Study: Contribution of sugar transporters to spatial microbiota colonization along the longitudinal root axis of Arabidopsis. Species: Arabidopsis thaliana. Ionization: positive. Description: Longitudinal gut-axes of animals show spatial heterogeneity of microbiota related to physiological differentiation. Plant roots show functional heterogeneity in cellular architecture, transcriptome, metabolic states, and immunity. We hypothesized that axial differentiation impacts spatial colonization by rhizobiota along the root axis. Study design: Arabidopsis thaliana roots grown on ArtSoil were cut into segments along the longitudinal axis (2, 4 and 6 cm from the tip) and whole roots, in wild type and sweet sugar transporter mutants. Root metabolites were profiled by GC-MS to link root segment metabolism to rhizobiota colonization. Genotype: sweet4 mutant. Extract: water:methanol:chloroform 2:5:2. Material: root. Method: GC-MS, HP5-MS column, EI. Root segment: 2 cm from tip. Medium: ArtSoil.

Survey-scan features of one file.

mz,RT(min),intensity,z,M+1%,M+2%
221.1,21.46,7.1e4,1,23,14
355.1,21.46,6.9e4,1,37,25
281.1,21.46,6.5e4,1,27,19
429.1,21.46,4.6e4,1,41,29
295.1,21.46,2.4e4,1,32,21
341.0,21.46,1.8e4,1,33,25
503.2,21.46,1.7e4,1,52,-
217.1,21.62,1.8e4,-,-,-
204.1,21.62,1.2e4,-,-,-
324.2,21.94,1.4e4,1,35,14
361.2,21.94,1.2e4,1,34,18
204.1,21.99,1.1e5,1,21,10
217.1,21.99,2.3e4,-,-,-
73.1,22.14,6.3e4,1,11,-
221.1,22.15,6.4e4,1,26,14
281.1,22.15,6.2e4,1,31,19
341.0,22.15,1.7e4,1,36,27
355.1,22.15,6.4e4,1,37,22
429.1,22.15,4.1e4,1,43,30
295.1,22.15,2.2e4,1,31,19
503.1,22.15,1.4e4,1,51,-
361.2,22.18,2.4e4,1,35,18
217.1,22.18,1.6e4,-,-,-
221.1,22.87,4.4e4,1,23,14
341.0,22.87,1.2e4,1,34,-
355.1,22.87,3.8e4,1,34,24
429.1,22.87,2.5e4,1,46,29
295.1,22.87,1.4e4,1,29,20
129.0,23.32,1.2e4,-,-,-
221.1,23.70,2.8e4,1,25,15
355.1,23.70,2.4e4,1,39,25
429.1,23.70,1.6e4,1,44,30
129.1,23.92,5.8e4,1,18,28
95.1,23.92,2.1e4,-,-,-
121.1,23.92,2.1e4,-,-,-
145.1,23.92,2.0e4,-,-,-
119.0,23.92,2.0e4,-,-,-
107.1,23.92,1.8e4,-,-,-
81.1,23.92,1.6e4,-,-,-
161.1,23.92,1.6e4,-,-,-
135.1,23.92,1.5e4,-,-,-
69.0,23.92,1.5e4,-,-,-
105.1,23.92,1.5e4,-,-,-
159.1,23.92,1.4e4,-,-,-
109.1,23.92,1.4e4,-,-,-
163.1,23.92,1.3e4,-,-,-
71.1,23.92,1.2e4,-,-,-
93.1,23.92,1.2e4,-,-,-
396.4,23.92,5.1e4,1,34,8
357.4,23.92,4.9e4,1,28,4
381.4,23.92,2.1e4,1,32,10
486.5,23.92,1.9e4,1,44,15
255.2,23.92,1.6e4,1,24,13
356.3,23.92,1.4e4,-,-,-
160.1,23.92,1.2e4,-,-,-
221.1,24.67,2.1e4,1,25,15
429.1,24.67,1.2e4,1,45,-
355.1,24.67,1.7e4,1,39,27
355.1,25.83,1.2e4,-,-,-
221.1,25.83,1.5e4,1,26,-
